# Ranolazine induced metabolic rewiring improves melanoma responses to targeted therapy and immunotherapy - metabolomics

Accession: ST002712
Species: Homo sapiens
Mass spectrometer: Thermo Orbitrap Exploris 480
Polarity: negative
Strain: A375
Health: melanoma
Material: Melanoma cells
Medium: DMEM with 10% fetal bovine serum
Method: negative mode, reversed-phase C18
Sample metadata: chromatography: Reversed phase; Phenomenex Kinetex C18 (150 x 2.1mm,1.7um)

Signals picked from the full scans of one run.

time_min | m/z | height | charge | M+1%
3.57 | 196.028 | 9.1e4 | - | -
3.57 | 839.564 | 5.1e4 | - | -
3.57 | 368.247 | 4.8e4 | - | -
3.60 | 407.293 | 2.1e5 | 1 | 19
3.60 | 431.338 | 2.1e5 | 1 | 37
3.60 | 106.041 | 2.0e5 | - | -
3.60 | 216.854 | 1.7e5 | - | -
3.60 | 118.970 | 1.3e5 | - | -
3.60 | 502.420 | 5.7e4 | - | -
3.60 | 157.052 | 2.7e5 | - | -
3.60 | 171.067 | 2.0e5 | - | -
3.60 | 145.051 | 1.1e5 | - | -
3.60 | 153.869 | 7.3e4 | - | -
3.60 | 169.051 | 5.7e4 | - | -
3.62 | 135.895 | 4.9e5 | - | -
3.62 | 180.034 | 1.3e5 | - | -
3.62 | 94.925 | 1.2e5 | - | -
3.62 | 130.957 | 7.2e4 | - | -
3.62 | 256.997 | 6.5e4 | - | -
3.62 | 155.866 | 5.4e4 | - | -
3.62 | 477.372 | 1.5e5 | 1 | 36
3.62 | 501.416 | 1.5e5 | - | -
3.62 | 156.945 | 1.2e5 | - | -
3.62 | 389.327 | 4.9e4 | - | -
3.63 | 342.178 | 1.1e5 | - | -
3.63 | 160.937 | 8.4e4 | - | -
3.63 | 367.269 | 5.4e4 | - | -
3.63 | 343.171 | 4.0e5 | - | -
3.63 | 159.939 | 3.0e5 | - | -
3.63 | 419.151 | 2.4e5 | - | -
3.64 | 421.148 | 1.1e5 | - | -
3.64 | 276.054 | 7.2e4 | - | -
3.64 | 159.942 | 5.8e4 | - | -
3.64 | 347.094 | 5.7e4 | - | -
3.64 | 227.398 | 1.7e5 | - | -
3.64 | 92.928 | 1.7e5 | - | -
3.65 | 641.573 | 2.1e5 | 1 | 32
3.65 | 329.270 | 1.7e5 | - | -
3.65 | 273.075 | 5.6e4 | - | -
3.65 | 383.190 | 5.4e4 | - | -
3.65 | 445.372 | 5.5e5 | 1 | 19
3.65 | 567.536 | 5.0e5 | 1 | 36
3.65 | 319.241 | 3.9e5 | 1 | 21
3.65 | 135.895 | 3.7e5 | - | -
3.65 | 341.223 | 3.1e5 | 1 | 23
3.65 | 757.657 | 3.0e5 | 1 | 65
3.65 | 368.266 | 2.4e5 | - | -
3.65 | 589.518 | 1.9e5 | 1 | 53
3.65 | 523.350 | 1.6e5 | 1 | 47
3.65 | 351.252 | 1.2e5 | - | -
3.65 | 70.816 | 9.0e4 | - | -
3.65 | 68.174 | 7.5e4 | - | -
3.65 | 342.173 | 6.6e4 | - | -
3.65 | 344.175 | 5.7e4 | - | -
3.65 | 420.153 | 5.4e4 | - | -
3.65 | 217.854 | 5.4e4 | - | -
3.65 | 368.241 | 5.4e4 | - | -
3.65 | 423.181 | 5.3e4 | - | -
3.65 | 817.623 | 4.8e4 | - | -
3.66 | 227.400 | 2.0e5 | - | -
3.66 | 589.469 | 1.6e5 | 1 | 35
3.68 | 87.009 | 4.1e5 | - | -
3.68 | 401.141 | 5.9e4 | - | -
3.68 | 389.326 | 5.2e4 | - | -
3.69 | 879.636 | 7.2e4 | 1 | 62
3.69 | 713.300 | 2.6e5 | 1 | 43
3.69 | 309.280 | 2.2e5 | 1 | 25
3.69 | 658.360 | 1.6e5 | 1 | 40
3.69 | 367.270 | 5.8e4 | - | -
3.70 | 87.009 | 4.4e5 | - | -
3.73 | 99.926 | 9.2e4 | - | -
3.73 | 112.955 | 4.9e4 | - | -
3.74 | 367.358 | 8.2e4 | - | -
3.74 | 111.009 | 4.8e4 | - | -
3.74 | 210.044 | 1.6e5 | - | -
3.74 | 329.270 | 7.6e4 | - | -
3.74 | 342.173 | 6.0e4 | - | -
3.75 | 87.009 | 6.0e5 | - | -
3.75 | 100.004 | 1.1e5 | - | -
3.75 | 453.271 | 6.3e4 | - | -
3.75 | 211.061 | 5.2e4 | - | -
3.75 | 80.975 | 4.8e4 | - | -
3.75 | 118.927 | 6.8e5 | - | -
3.75 | 128.010 | 5.5e5 | - | -
3.75 | 175.061 | 1.9e5 | - | -
3.75 | 351.252 | 1.2e5 | - | -
3.75 | 102.020 | 9.5e4 | - | -
3.75 | 97.066 | 9.1e4 | - | -
3.75 | 329.288 | 9.1e4 | - | -
3.75 | 474.388 | 9.0e4 | - | -
3.75 | 215.056 | 7.9e4 | - | -
3.75 | 371.138 | 6.6e4 | - | -
3.75 | 196.029 | 5.4e4 | - | -
3.75 | 185.046 | 5.2e4 | - | -
3.76 | 701.594 | 3.5e5 | - | -
3.76 | 78.986 | 2.5e5 | - | -
3.76 | 129.019 | 1.8e5 | - | -
3.76 | 288.072 | 1.7e5 | - | -
3.76 | 114.020 | 1.3e5 | - | -
3.76 | 392.309 | 1.3e5 | - | -
3.76 | 775.550 | 1.2e5 | 1 | 50
3.76 | 143.035 | 1.0e5 | - | -
3.76 | 189.077 | 9.6e4 | - | -
3.76 | 227.093 | 8.1e4 | - | -
3.76 | 213.077 | 8.0e4 | - | -
3.76 | 261.098 | 5.9e4 | - | -
3.76 | 243.160 | 5.0e4 | - | -
3.76 | 113.061 | 4.9e4 | - | -
3.76 | 173.046 | 6.0e5 | - | -
3.76 | 128.035 | 5.2e5 | - | -
3.76 | 761.534 | 4.8e5 | - | -
3.76 | 72.993 | 4.6e5 | - | -
3.76 | 103.004 | 3.3e5 | - | -
3.76 | 231.087 | 3.0e5 | - | -
3.76 | 245.103 | 2.7e5 | 1 | 17
3.76 | 227.399 | 2.3e5 | - | -
3.76 | 157.051 | 2.1e5 | - | -
3.76 | 165.019 | 1.9e5 | - | -
3.76 | 773.534 | 1.9e5 | - | -
3.76 | 154.966 | 1.9e5 | - | -
3.76 | 425.186 | 1.8e5 | - | -
3.76 | 863.565 | 1.5e5 | - | -
3.76 | 152.986 | 1.3e5 | - | -
3.76 | 189.040 | 1.1e5 | - | -
3.76 | 243.087 | 9.5e4 | - | -
3.76 | 673.482 | 8.9e4 | - | -
3.76 | 271.119 | 8.8e4 | - | -
3.76 | 170.046 | 8.7e4 | - | -
3.76 | 159.030 | 8.3e4 | - | -
3.76 | 175.080 | 7.8e4 | - | -
3.76 | 257.139 | 7.7e4 | - | -
3.76 | 99.045 | 7.7e4 | - | -
3.76 | 189.059 | 7.5e4 | - | -
3.76 | 484.131 | 7.3e4 | - | -
3.76 | 145.025 | 7.2e4 | - | -
3.76 | 570.466 | 7.0e4 | - | -
3.76 | 557.418 | 6.7e4 | - | -
3.76 | 418.344 | 6.7e4 | - | -
3.76 | 133.051 | 6.6e4 | - | -
3.76 | 156.030 | 6.3e4 | - | -
3.76 | 136.991 | 6.2e4 | - | -
3.76 | 247.119 | 6.1e4 | - | -
3.76 | 201.040 | 6.0e4 | - | -
3.76 | 287.150 | 5.8e4 | - | -
3.76 | 244.083 | 5.5e4 | - | -
3.77 | 810.529 | 5.1e5 | 1 | 50
3.77 | 885.550 | 5.1e5 | 1 | 47
3.77 | 764.524 | 4.7e5 | 1 | 46
3.77 | 740.524 | 4.6e5 | 1 | 40
3.77 | 131.035 | 3.6e5 | - | -
3.77 | 375.082 | 3.5e5 | 2 | 34
3.77 | 738.508 | 3.5e5 | 1 | 43
3.77 | 168.034 | 3.5e5 | - | -
3.77 | 215.092 | 3.4e5 | - | -
3.77 | 75.009 | 3.3e5 | - | -
3.77 | 159.066 | 3.0e5 | - | -
3.77 | 468.136 | 2.9e5 | 1 | 17
3.77 | 138.971 | 2.8e5 | - | -
3.77 | 470.152 | 2.7e5 | - | -
3.77 | 121.030 | 2.5e5 | - | -
3.77 | 187.061 | 2.0e5 | - | -
3.77 | 201.077 | 1.9e5 | - | -
3.77 | 203.056 | 1.9e5 | - | -
3.77 | 173.082 | 1.8e5 | - | -
3.77 | 103.040 | 1.8e5 | - | -
3.77 | 467.287 | 1.7e5 | - | -
3.77 | 728.524 | 1.7e5 | - | -
3.77 | 116.035 | 1.7e5 | - | -
3.77 | 219.087 | 1.5e5 | - | -
3.77 | 171.066 | 1.5e5 | - | -
3.77 | 273.098 | 1.4e5 | - | -
3.77 | 87.617 | 1.4e5 | - | -
3.77 | 259.119 | 1.4e5 | - | -
3.77 | 257.103 | 1.4e5 | - | -
3.77 | 217.072 | 1.4e5 | - | -
3.77 | 229.108 | 1.3e5 | - | -
3.77 | 170.007 | 1.3e5 | - | -
3.77 | 761.954 | 1.3e5 | 2 | 72
3.77 | 229.072 | 1.0e5 | - | -
3.77 | 185.082 | 1.0e5 | - | -
3.77 | 315.145 | 1.0e5 | - | -
3.77 | 85.030 | 1.0e5 | - | -
3.77 | 772.531 | 1.0e5 | - | -
3.77 | 207.106 | 9.8e4 | - | -
3.77 | 259.082 | 9.4e4 | - | -
3.77 | 331.140 | 8.6e4 | - | -
3.77 | 255.087 | 8.6e4 | - | -
3.77 | 93.001 | 8.4e4 | - | -
3.77 | 287.114 | 8.3e4 | - | -
3.77 | 816.576 | 8.3e4 | - | -
3.77 | 202.047 | 8.2e4 | - | -
3.77 | 306.197 | 8.2e4 | - | -
3.77 | 861.549 | 7.8e4 | - | -
3.77 | 200.986 | 7.3e4 | - | -
3.77 | 817.580 | 7.3e4 | - | -
3.77 | 245.067 | 7.2e4 | - | -
3.77 | 785.517 | 7.0e4 | - | -
3.77 | 301.129 | 7.0e4 | - | -
3.77 | 247.082 | 6.9e4 | - | -
3.77 | 132.030 | 6.7e4 | - | -
3.77 | 806.497 | 6.5e4 | - | -
3.77 | 210.008 | 6.3e4 | - | -
3.77 | 842.592 | 6.3e4 | - | -
3.77 | 848.543 | 6.1e4 | - | -
3.77 | 231.124 | 5.7e4 | - | -
3.77 | 169.051 | 5.6e4 | - | -
3.77 | 84.502 | 5.6e4 | - | -
3.77 | 146.046 | 5.5e4 | - | -
3.77 | 87.393 | 5.3e4 | - | -
3.77 | 303.109 | 5.3e4 | - | -
3.77 | 913.581 | 5.2e4 | - | -
3.77 | 271.228 | 5.1e4 | - | -
3.77 | 245.140 | 5.0e4 | - | -
3.77 | 300.067 | 4.9e4 | - | -
3.77 | 87.728 | 4.8e4 | - | -
3.77 | 834.529 | 7.3e5 | 1 | 54
3.77 | 716.524 | 6.0e5 | 1 | 50
3.77 | 308.099 | 5.2e5 | - | -
3.77 | 106.041 | 5.2e5 | - | -
3.77 | 838.561 | 4.5e5 | 1 | 51
3.77 | 774.528 | 4.4e5 | 1 | 34
3.77 | 160.936 | 4.1e5 | - | -
3.77 | 750.546 | 3.5e5 | 1 | 59
3.77 | 812.546 | 3.2e5 | 1 | 42
3.77 | 792.556 | 2.9e5 | 1 | 43
3.77 | 714.508 | 2.7e5 | 1 | 47
3.77 | 746.514 | 2.5e5 | - | -
3.77 | 593.373 | 2.5e5 | 1 | 60
3.77 | 774.546 | 2.0e5 | - | -
3.77 | 702.597 | 2.0e5 | 1 | 24
3.77 | 808.513 | 2.0e5 | 1 | 50
3.77 | 758.498 | 1.8e5 | 1 | 31
3.77 | 448.111 | 1.5e5 | 2 | 37
3.77 | 832.513 | 1.3e5 | - | -
3.77 | 298.070 | 1.2e5 | - | -
3.77 | 273.134 | 1.2e5 | - | -
3.77 | 782.496 | 1.2e5 | 1 | 36
3.77 | 403.289 | 1.2e5 | - | -
3.77 | 698.513 | 1.1e5 | 1 | 64
3.77 | 736.530 | 1.1e5 | - | -
3.77 | 800.545 | 1.1e5 | 1 | 48
3.77 | 611.384 | 9.1e4 | - | -
3.77 | 243.124 | 9.0e4 | - | -
3.77 | 672.498 | 9.0e4 | 1 | 46
3.77 | 203.093 | 8.4e4 | - | -
3.77 | 752.524 | 8.2e4 | - | -
3.77 | 822.529 | 7.4e4 | - | -
3.77 | 289.129 | 7.3e4 | - | -
3.77 | 241.108 | 7.2e4 | - | -
3.77 | 478.294 | 7.1e4 | - | -
3.77 | 688.492 | 6.9e4 | - | -
3.77 | 237.098 | 6.8e4 | - | -
3.77 | 456.109 | 6.7e4 | - | -
3.77 | 275.114 | 6.2e4 | - | -
3.77 | 199.061 | 6.1e4 | - | -
3.77 | 772.512 | 6.0e4 | - | -
3.77 | 796.512 | 6.0e4 | - | -
3.77 | 156.001 | 5.9e4 | - | -
3.77 | 712.493 | 5.8e4 | - | -
3.77 | 233.103 | 5.7e4 | - | -
3.77 | 138.020 | 5.2e4 | - | -
3.78 | 403.307 | 5.3e5 | 1 | 23
3.78 | 687.579 | 3.9e5 | 1 | 31
3.78 | 299.099 | 3.6e5 | - | -
3.78 | 641.370 | 3.1e5 | 1 | 45
3.78 | 145.051 | 2.3e5 | - | -
3.78 | 617.482 | 2.2e5 | 1 | 38
3.78 | 579.358 | 1.7e5 | 1 | 51
3.78 | 785.670 | 1.5e5 | - | -
3.78 | 431.338 | 1.5e5 | - | -
3.78 | 449.295 | 1.4e5 | - | -
3.78 | 377.086 | 1.3e5 | - | -
3.78 | 403.325 | 1.2e5 | - | -
3.78 | 657.392 | 1.2e5 | - | -
3.78 | 411.170 | 1.2e5 | - | -
3.78 | 824.544 | 1.1e5 | 1 | 45
3.78 | 720.498 | 1.0e5 | 1 | 67
3.78 | 421.309 | 1.0e5 | - | -
3.78 | 812.970 | 9.4e4 | 2 | 107
3.78 | 215.051 | 8.3e4 | - | -
3.78 | 858.527 | 7.9e4 | - | -
3.78 | 299.044 | 7.7e4 | - | -
3.78 | 594.511 | 7.5e4 | - | -
3.78 | 341.109 | 7.3e4 | - | -
3.78 | 217.108 | 6.8e4 | - | -
3.78 | 547.422 | 6.2e4 | - | -
3.78 | 470.261 | 6.2e4 | - | -
3.78 | 802.560 | 5.6e4 | - | -
3.78 | 329.161 | 5.1e4 | - | -
3.78 | 345.155 | 4.9e4 | - | -
3.78 | 436.283 | 3.8e5 | 1 | 27
3.78 | 445.354 | 3.0e5 | 1 | 28
3.78 | 187.098 | 2.1e5 | - | -
3.78 | 208.935 | 1.5e5 | - | -
3.78 | 227.401 | 1.5e5 | - | -
3.78 | 864.575 | 1.4e5 | 1 | 53
3.78 | 500.278 | 1.1e5 | - | -
3.78 | 784.514 | 9.1e4 | - | -
3.78 | 199.098 | 7.2e4 | - | -
3.78 | 401.130 | 6.3e4 | - | -
3.78 | 729.527 | 6.1e4 | - | -
3.78 | 732.482 | 5.9e4 | - | -
3.78 | 526.294 | 5.9e4 | - | -
3.78 | 390.102 | 5.3e4 | - | -
3.78 | 762.532 | 3.0e5 | 1 | 41
3.78 | 814.561 | 2.6e5 | 1 | 44
3.78 | 736.513 | 2.1e5 | 1 | 51
3.78 | 733.550 | 1.3e5 | 1 | 46
3.78 | 100.934 | 1.2e5 | - | -
3.78 | 232.925 | 9.5e4 | - | -
3.78 | 131.071 | 5.8e4 | - | -
3.78 | 702.508 | 5.6e4 | - | -
3.78 | 104.954 | 4.9e4 | - | -
3.78 | 524.278 | 4.8e4 | - | -
3.79 | 180.924 | 5.0e5 | - | -
3.79 | 172.958 | 2.4e5 | - | -
3.79 | 182.922 | 1.9e5 | - | -
3.79 | 759.566 | 1.6e5 | 1 | 41
3.79 | 462.299 | 1.1e5 | - | -
3.79 | 818.592 | 8.8e4 | - | -
3.79 | 862.560 | 7.8e4 | - | -
3.79 | 136.863 | 7.0e4 | - | -
3.79 | 215.033 | 6.2e4 | - | -
3.79 | 798.528 | 5.9e4 | - | -
3.79 | 132.868 | 2.6e5 | - | -
3.79 | 285.083 | 2.4e5 | - | -
3.79 | 102.957 | 1.7e5 | - | -
3.79 | 134.865 | 1.4e5 | - | -
3.79 | 747.566 | 1.1e5 | 1 | 49
3.79 | 179.056 | 8.9e4 | - | -
3.79 | 134.866 | 8.2e4 | - | -
3.79 | 348.966 | 8.2e4 | - | -
3.79 | 184.919 | 7.9e4 | - | -
3.79 | 127.897 | 5.2e4 | - | -
3.80 | 455.014 | 5.5e5 | - | -
3.80 | 358.995 | 4.2e5 | - | -
3.80 | 276.992 | 4.1e5 | - | -
3.80 | 537.017 | 3.1e5 | - | -
3.80 | 115.040 | 2.6e5 | - | -
3.80 | 440.998 | 2.6e5 | - | -
3.80 | 523.001 | 2.5e5 | - | -
3.80 | 129.976 | 2.4e5 | - | -
3.80 | 143.991 | 1.5e5 | - | -
3.80 | 344.979 | 1.5e5 | - | -
3.80 | 262.976 | 9.8e4 | - | -
3.80 | 426.982 | 9.8e4 | - | -
3.80 | 157.012 | 9.1e4 | - | -
3.80 | 134.047 | 7.5e4 | - | -
3.80 | 280.979 | 5.1e4 | - | -
3.80 | 157.123 | 6.7e5 | - | -
3.80 | 469.029 | 6.6e5 | - | -
3.80 | 263.097 | 5.3e5 | - | -
3.80 | 129.056 | 2.8e5 | - | -
3.80 | 234.976 | 2.3e5 | - | -
3.80 | 482.255 | 2.2e5 | 2 | 51
3.80 | 171.048 | 1.5e5 | - | -
3.80 | 235.974 | 1.3e5 | - | -
3.80 | 320.997 | 1.1e5 | - | -
3.80 | 171.028 | 1.0e5 | - | -
3.80 | 236.971 | 1.0e5 | - | -
3.80 | 124.002 | 9.7e4 | - | -
3.80 | 403.000 | 7.5e4 | - | -
3.80 | 201.113 | 7.4e4 | - | -
3.80 | 262.093 | 5.4e4 | - | -
3.80 | 142.975 | 5.2e4 | - | -
3.80 | 388.984 | 5.2e4 | - | -
3.81 | 156.991 | 3.2e5 | - | -
3.81 | 168.003 | 1.5e5 | - | -
3.81 | 497.002 | 1.1e5 | - | -
3.81 | 174.002 | 8.5e4 | - | -
3.81 | 347.011 | 7.0e4 | - | -
3.81 | 241.075 | 5.3e4 | - | -
3.81 | 89.024 | 6.7e5 | - | -
3.81 | 146.966 | 4.3e5 | - | -
3.81 | 525.665 | 9.1e4 | - | -
3.81 | 173.956 | 8.9e4 | - | -
3.81 | 229.145 | 5.7e4 | - | -
3.81 | 481.247 | 5.0e4 | - | -
3.82 | 199.897 | 1.3e5 | - | -
3.82 | 200.945 | 8.7e4 | - | -
3.82 | 243.160 | 7.1e4 | - | -
3.82 | 96.960 | 6.9e5 | - | -
3.82 | 276.875 | 3.9e5 | - | -
3.82 | 123.902 | 3.6e5 | - | -
3.82 | 272.883 | 2.7e5 | - | -
3.82 | 274.879 | 2.1e5 | - | -
3.82 | 127.040 | 1.4e5 | - | -
3.82 | 125.900 | 1.4e5 | - | -
3.82 | 197.901 | 1.4e5 | - | -
3.82 | 501.665 | 1.2e5 | 2 | 35
3.82 | 174.954 | 1.1e5 | - | -
3.82 | 200.893 | 1.1e5 | - | -
3.82 | 147.947 | 1.1e5 | - | -
3.82 | 125.899 | 8.9e4 | - | -
3.82 | 242.176 | 8.5e4 | - | -
3.82 | 277.874 | 7.5e4 | - | -
3.82 | 212.926 | 6.8e4 | - | -
3.82 | 500.658 | 6.3e4 | - | -
3.82 | 178.945 | 6.2e4 | - | -
3.82 | 277.051 | 5.5e4 | - | -
